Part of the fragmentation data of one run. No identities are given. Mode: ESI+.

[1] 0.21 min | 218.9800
84.9597 | 8% / 134.9987 | 4% / 153.0093 | 1% / 162.9937 | 4% / 172.9780 | 3% / 190.9885 | 22% / 191.9894 | 2% / 200.9728 | 19% / 201.9738 | 2% / 218.9836 | 100%

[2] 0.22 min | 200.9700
84.9598 | 30% / 102.9703 | 4% / 116.9883 | 6% / 134.9989 | 25% / 153.0095 | 9% / 162.9939 | 25% / 172.9782 | 13% / 190.9887 | 100% / 191.9897 | 10% / 200.9730 | 22%

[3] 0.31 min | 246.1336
70.0654 | 35% / 72.0811 | 65% / 84.0809 | 87% / 86.0965 | 33% / 100.0757 | 19% / 129.1022 | 23% / 130.0864 | 39% / 147.1129 | 32% / 228.1223 | 34% / 246.1309 | 100%

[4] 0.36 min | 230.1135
70.0655 | 18% / 72.0811 | 7% / 81.0337 | 15% / 84.0809 | 6% / 100.0757 | 71% / 114.0914 | 7% / 115.0866 | 7% / 159.0767 | 6% / 184.1084 | 13% / 230.1153 | 100%

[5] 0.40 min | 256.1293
70.0656 | 37% / 84.0810 | 89% / 89.0421 | 21% / 101.0598 | 26% / 110.0717 | 40% / 111.0556 | 49% / 130.0866 | 21% / 196.1093 | 47% / 238.1193 | 23% / 256.1273 | 100%

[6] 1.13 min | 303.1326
72.0813 | 6% / 144.1024 | 8% / 202.0865 | 21% / 224.0946 | 6% / 225.1029 | 14% / 267.1146 | 12% / 285.1232 | 100% / 303.1370 | 71%

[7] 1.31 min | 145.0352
72.0812 | 2% / 84.9598 | 74% / 85.9634 | 3% / 97.0077 | 8% / 102.9702 | 13% / 104.0088 | 2% / 117.0699 | 2% / 121.9662 | 17% / 122.0193 | 100% / 126.9557 | 3%

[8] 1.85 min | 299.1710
52.0173 | 4% / 55.0547 | 4% / 84.0808 | 11% / 239.0817 | 7% / 257.7294 | 5% / 299.1707 | 100%

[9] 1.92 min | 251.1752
84.9601 | 4% / 86.1145 | 2% / 135.0822 | 2% / 138.9424 | 2% / 151.1232 | 16% / 158.9276 | 2% / 221.0031 | 2% / 232.9277 | 8% / 251.1753 | 100%

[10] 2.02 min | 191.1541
105.0702 | 3% / 116.9663 | 6% / 125.8778 | 3% / 133.0649 | 4% / 139.9823 | 4% / 146.0605 | 5% / 167.9773 | 11% / 191.1544 | 100%

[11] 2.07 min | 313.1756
73.9281 | 4% / 84.0808 | 7% / 84.9601 | 8% / 133.9975 | 4% / 210.9224 | 5% / 241.7338 | 4% / 248.9011 | 19% / 249.9403 | 4% / 266.9110 | 17% / 313.1781 | 100%

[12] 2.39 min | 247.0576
52.9586 | 3% / 70.0655 | 4% / 82.0492 | 3% / 84.0811 | 4% / 86.0965 | 5% / 101.0597 | 4% / 124.0869 | 4% / 148.1122 | 8% / 247.0576 | 100%

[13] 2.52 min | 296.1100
84.0810 | 13% / 84.9598 | 7% / 101.0596 | 12% / 150.0551 | 7% / 152.8673 | 8% / 204.9331 | 8% / 232.9283 | 40% / 250.9388 | 15% / 278.1024 | 18% / 296.1141 | 100%

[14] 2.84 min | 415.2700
70.0658 | 11% / 84.0811 | 5% / 86.0968 | 17% / 116.0713 | 7% / 157.0406 | 5% / 247.0332 | 6% / 298.0564 | 5% / 400.8610 | 5% / 415.2676 | 100%

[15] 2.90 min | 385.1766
70.0655 | 10% / 71.9834 | 7% / 84.0808 | 9% / 86.0965 | 14% / 140.9292 | 8% / 184.0954 | 8% / 267.1130 | 8% / 270.3050 | 7% / 336.3310 | 8% / 385.1758 | 100%

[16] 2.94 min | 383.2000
61.9707 | 7% / 84.0809 | 12% / 86.0965 | 11% / 121.8789 | 7% / 314.6682 | 7% / 383.2039 | 100%

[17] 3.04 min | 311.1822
70.0654 | 11% / 84.0807 | 11% / 267.9994 | 9% / 293.1705 | 15% / 311.1830 | 100%

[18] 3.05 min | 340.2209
101.9453 | 3% / 182.0498 | 7% / 208.0292 | 15% / 219.7984 | 3% / 220.9162 | 3% / 226.2006 | 3% / 253.1890 | 14% / 310.2102 | 12% / 340.2208 | 100%

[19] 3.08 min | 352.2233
70.0654 | 5% / 86.0965 | 8% / 116.0699 | 10% / 120.0808 | 6% / 126.8912 | 7% / 191.0688 | 5% / 245.7489 | 6% / 254.7535 | 6% / 287.2787 | 5% / 352.2208 | 100%

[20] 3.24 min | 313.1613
84.9602 | 7% / 168.1023 | 13% / 174.9001 | 4% / 192.9098 | 7% / 210.9218 | 5% / 236.2922 | 4% / 248.9002 | 24% / 266.9102 | 16% / 311.0430 | 3% / 313.1614 | 100%

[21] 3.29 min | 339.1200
72.0209 | 7% / 75.0266 | 13% / 84.0813 | 9% / 95.0865 | 7% / 101.0599 | 7% / 168.8130 | 8% / 289.1539 | 9% / 302.1325 | 9% / 320.2784 | 9% / 339.1204 | 100%

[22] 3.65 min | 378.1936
88.0992 | 3% / 110.0715 | 4% / 145.1009 | 5% / 159.1176 | 4% / 193.8710 | 3% / 215.1796 | 100% / 216.1832 | 12% / 269.7199 | 3% / 297.1516 | 21% / 343.1562 | 4%

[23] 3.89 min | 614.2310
101.9962 | 7% / 104.0528 | 24% / 225.7779 | 6% / 257.0955 | 100% / 265.1976 | 6% / 268.9367 | 7% / 340.1320 | 11% / 368.1280 | 36% / 394.4114 | 7% / 441.9200 | 6%

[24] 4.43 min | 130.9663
72.9375 | 24% / 77.9990 | 12% / 86.0059 | 8% / 87.0042 | 100% / 88.0043 | 33% / 88.0233 | 12% / 88.9527 | 16% / 91.0543 | 14% / 97.0093 | 10% / 113.9637 | 52%

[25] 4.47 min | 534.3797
84.0811 | 25% / 104.0586 | 3% / 114.1102 | 3% / 140.0685 | 18% / 144.1019 | 100% / 166.1995 | 3% / 382.8613 | 3% / 451.1924 | 3% / 512.1580 | 3% / 534.3800 | 13%

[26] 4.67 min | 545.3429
74.0604 | 9% / 97.8944 | 8% / 99.8953 | 8% / 103.1207 | 7% / 233.1502 | 9% / 326.0175 | 8% / 336.2886 | 7% / 412.2956 | 7% / 504.3124 | 100% / 505.3149 | 10%

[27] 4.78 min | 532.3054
66.9157 | 3% / 323.9666 | 4% / 463.2364 | 18% / 532.3050 | 100%

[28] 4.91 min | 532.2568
91.9125 | 11% / 99.1169 | 7% / 137.9519 | 7% / 381.3161 | 11% / 445.2254 | 10% / 447.2458 | 9% / 463.2380 | 100% / 469.1949 | 8% / 481.2484 | 75%

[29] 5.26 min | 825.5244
70.9218 | 5% / 76.0880 | 4% / 127.1478 | 4% / 245.7198 | 4% / 258.0625 | 5% / 413.2677 | 20% / 435.2476 | 100% / 435.5043 | 5% / 436.2530 | 17% / 610.8159 | 5%

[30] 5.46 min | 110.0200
67.0548 | 7% / 77.9989 | 9% / 87.0042 | 100% / 88.0045 | 6% / 96.0093 | 10% / 97.0096 | 4%

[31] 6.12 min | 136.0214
52.9105 | 2% / 67.0546 | 3% / 70.9826 | 2% / 79.0544 | 3% / 81.0701 | 3% / 91.0543 | 3% / 93.0701 | 4% / 107.0858 | 3% / 109.0648 | 3% / 136.0216 | 100%

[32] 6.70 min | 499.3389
59.0496 | 6% / 90.9767 | 26% / 158.9637 | 23% / 463.8633 | 6% / 499.3372 | 100%

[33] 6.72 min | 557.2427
80.9479 | 7% / 90.9766 | 45% / 95.0029 | 7% / 144.8618 | 8% / 302.6982 | 8% / 358.8138 | 10% / 421.2703 | 100% / 422.2726 | 10% / 489.2565 | 31% / 557.2418 | 11%

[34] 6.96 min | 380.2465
80.9481 | 5% / 174.9900 | 3% / 288.8125 | 3% / 321.2093 | 55% / 322.2138 | 5% / 339.1809 | 5% / 339.2209 | 100% / 340.2252 | 11% / 357.2319 | 42% / 358.2350 | 3%

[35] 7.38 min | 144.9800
62.9294 | 19% / 103.9556 | 13% / 121.9661 | 100% / 144.9821 | 5%

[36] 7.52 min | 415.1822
61.8887 | 4% / 90.9765 | 13% / 146.0180 | 6% / 165.1841 | 5% / 315.6872 | 6% / 347.1960 | 100% / 348.2001 | 10% / 370.1250 | 6% / 373.2328 | 7% / 382.0019 | 5%

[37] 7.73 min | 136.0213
55.0547 | 2% / 89.0024 | 3% / 94.0648 | 3% / 107.0854 | 4% / 130.0007 | 3% / 131.8815 | 3% / 136.0215 | 100%

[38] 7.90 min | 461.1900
90.9766 | 18% / 165.0913 | 19% / 166.0947 | 13% / 325.1726 | 4% / 325.2112 | 100% / 326.2149 | 4% / 346.0532 | 3% / 349.3177 | 3% / 360.8879 | 3% / 442.3390 | 4%

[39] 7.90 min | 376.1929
108.0153 | 3% / 121.0650 | 3% / 228.8134 | 3% / 331.1330 | 5% / 333.1499 | 16% / 335.1663 | 100% / 336.1712 | 12%

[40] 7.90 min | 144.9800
62.9294 | 19% / 103.9555 | 13% / 121.9661 | 100% / 144.9821 | 6%

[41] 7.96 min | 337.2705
64.9777 | 22% / 80.9481 | 2% / 90.9769 | 3% / 96.8837 | 2% / 253.0602 | 2% / 337.2713 | 100%

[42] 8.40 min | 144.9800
62.9294 | 20% / 103.9555 | 13% / 121.9661 | 100% / 144.9821 | 6%

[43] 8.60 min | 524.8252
91.9139 | 6% / 141.9906 | 7% / 153.1425 | 7% / 184.8887 | 100% / 212.7733 | 8% / 252.8757 | 70% / 320.8641 | 16% / 407.7538 | 7%

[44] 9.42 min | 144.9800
62.9295 | 17% / 103.9555 | 13% / 121.9662 | 100% / 144.9823 | 6%

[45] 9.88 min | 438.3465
104.8581 | 6% / 133.1348 | 6% / 172.0498 | 12% / 208.1846 | 6% / 309.2595 | 6% / 322.0744 | 6% / 438.3463 | 100%

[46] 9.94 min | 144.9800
62.9295 | 16% / 103.9556 | 11% / 121.9662 | 100% / 144.9822 | 7%

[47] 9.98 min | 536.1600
73.0471 | 10% / 91.0574 | 20% / 149.0450 | 19% / 167.0556 | 40% / 239.0956 | 9% / 281.0509 | 11% / 299.0614 | 100% / 300.0625 | 11% / 344.9763 | 11% / 415.0375 | 7%

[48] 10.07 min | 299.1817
90.9771 | 10% / 100.0597 | 7% / 162.9984 | 17% / 299.1826 | 100%

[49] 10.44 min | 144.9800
62.9295 | 18% / 103.9556 | 13% / 121.9662 | 100% / 144.9822 | 6%

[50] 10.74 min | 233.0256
56.0145 | 5% / 58.8990 | 5% / 75.8978 | 6% / 87.9769 | 60% / 104.0082 | 100% / 105.0035 | 23% / 147.0143 | 24% / 174.1275 | 9%

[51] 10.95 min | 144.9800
62.9295 | 18% / 103.9556 | 12% / 121.9662 | 100% / 144.9822 | 6%

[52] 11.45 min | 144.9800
62.9294 | 18% / 103.9555 | 12% / 121.9661 | 100% / 144.9822 | 6%

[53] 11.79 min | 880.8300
64.9777 | 39% / 90.9767 | 12% / 158.9644 | 8% / 200.9521 | 100% / 226.9524 | 11% / 336.9273 | 22% / 404.9158 | 3% / 706.2921 | 2% / 809.1011 | 2%

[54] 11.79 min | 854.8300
64.9778 | 37% / 90.9768 | 22% / 158.9640 | 14% / 174.9528 | 100% / 200.9520 | 67% / 226.9520 | 17% / 242.9408 | 21% / 310.9285 | 42% / 378.9138 | 30% / 446.9021 | 7%

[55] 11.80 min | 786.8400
64.9777 | 43% / 90.9767 | 18% / 158.9644 | 9% / 174.9529 | 100% / 200.9517 | 45% / 226.9514 | 6% / 242.9412 | 11% / 310.9270 | 35% / 320.8629 | 6% / 378.9154 | 25%

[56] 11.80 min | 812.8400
64.9777 | 52% / 90.9767 | 4% / 158.9639 | 5% / 200.9521 | 100% / 226.9514 | 5% / 266.2944 | 3% / 336.9274 | 29% / 418.8699 | 3% / 582.1134 | 3% / 686.5013 | 3%

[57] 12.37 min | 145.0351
62.9295 | 7% / 84.9598 | 30% / 97.0077 | 7% / 102.9702 | 6% / 103.9556 | 5% / 104.0087 | 2% / 120.9809 | 2% / 121.9662 | 44% / 122.0192 | 100% / 126.9556 | 5%

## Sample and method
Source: Rattus norvegicus
MS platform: Q Exactive
Preparation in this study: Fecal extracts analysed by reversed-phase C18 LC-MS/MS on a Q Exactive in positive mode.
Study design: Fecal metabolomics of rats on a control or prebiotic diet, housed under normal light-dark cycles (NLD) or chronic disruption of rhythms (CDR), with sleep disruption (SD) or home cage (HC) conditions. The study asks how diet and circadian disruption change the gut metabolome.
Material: feces
Treatment: control diet
Title: ONR Primary - Rat - fecal
